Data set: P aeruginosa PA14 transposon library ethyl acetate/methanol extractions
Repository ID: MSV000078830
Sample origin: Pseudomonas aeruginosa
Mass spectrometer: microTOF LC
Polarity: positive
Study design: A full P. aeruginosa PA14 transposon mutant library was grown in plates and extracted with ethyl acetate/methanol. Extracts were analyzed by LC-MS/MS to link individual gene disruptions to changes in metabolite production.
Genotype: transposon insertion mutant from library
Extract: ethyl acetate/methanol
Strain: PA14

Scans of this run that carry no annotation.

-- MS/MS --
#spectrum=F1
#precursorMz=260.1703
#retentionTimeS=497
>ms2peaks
	133.055/37
	146.056/58
	147.067/124
	175.066/445
	176.069/90
	186.061/54
	187.058/47
	188.071/152
	258.151/108
	260.169/999

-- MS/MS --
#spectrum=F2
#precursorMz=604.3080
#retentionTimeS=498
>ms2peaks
	229.038/131
	281.166/186
	282.181/114
	329.071/119
	477.164/114
	563.273/999
	564.278/393
	565.278/376
	566.277/114
	584.291/108

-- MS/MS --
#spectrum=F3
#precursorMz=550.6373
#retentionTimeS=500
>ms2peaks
	228.113/100
	270.915/83
	296.207/79
	297.206/76
	298.349/344
	379.191/96
	399.183/121
	496.781/155
	505.341/121
	550.632/999

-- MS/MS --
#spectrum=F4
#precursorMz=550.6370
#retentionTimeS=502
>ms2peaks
	201.148/510
	260.143/659
	271.186/510
	292.161/489
	294.182/659
	298.345/999
	299.363/701
	314.154/574
	372.406/574
	481.288/574

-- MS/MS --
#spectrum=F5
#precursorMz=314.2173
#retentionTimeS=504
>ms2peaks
	146.055/198
	148.073/217
	159.074/186
	160.073/347
	173.084/174
	174.054/304
	175.064/999
	188.068/478
	198.092/230
	200.070/217

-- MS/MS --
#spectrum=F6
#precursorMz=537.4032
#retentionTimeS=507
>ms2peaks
	243.118/856
	258.142/999
	261.172/678
	265.963/928
	271.144/785
	274.175/785
	312.168/678
	372.306/749
	534.382/714

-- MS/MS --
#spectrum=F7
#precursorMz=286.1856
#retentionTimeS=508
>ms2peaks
	146.059/100
	172.062/89
	174.057/144
	175.061/818
	176.073/170
	184.080/100
	186.058/640
	188.068/170
	201.072/123
	286.182/999

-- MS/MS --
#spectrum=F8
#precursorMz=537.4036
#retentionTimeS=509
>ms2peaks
	90.974/911
	164.145/647
	174.048/999
	265.951/794
	357.199/647
	369.207/647
	401.219/882
	467.182/764

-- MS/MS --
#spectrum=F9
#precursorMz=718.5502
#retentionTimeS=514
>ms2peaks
	97.101/112
	239.236/325
	282.275/317
	283.272/107
	308.298/139
	313.271/213
	575.510/195
	576.493/112
	577.517/999
	578.515/557

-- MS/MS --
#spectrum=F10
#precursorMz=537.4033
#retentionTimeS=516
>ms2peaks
	116.028/552
	369.194/999
	456.090/710
	509.256/552
	534.375/368
	535.613/394

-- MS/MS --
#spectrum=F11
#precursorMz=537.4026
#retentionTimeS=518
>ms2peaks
	211.084/999
	369.207/639

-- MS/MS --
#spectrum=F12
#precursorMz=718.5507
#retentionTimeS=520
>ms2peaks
	239.242/122
	265.255/107
	266.258/95
	308.301/94
	339.286/130
	575.502/180
	576.514/246
	577.517/999
	578.526/374
	579.518/119

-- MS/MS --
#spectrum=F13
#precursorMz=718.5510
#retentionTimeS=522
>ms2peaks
	95.087/111
	109.099/103
	239.240/207
	240.234/98
	247.240/103
	282.282/101
	313.274/146
	575.495/132
	577.520/999
	578.529/270

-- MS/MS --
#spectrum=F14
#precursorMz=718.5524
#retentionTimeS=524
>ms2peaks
	83.080/61
	95.087/85
	111.118/57
	265.260/80
	280.266/101
	308.285/88
	313.270/145
	575.505/280
	577.515/999
	578.516/289
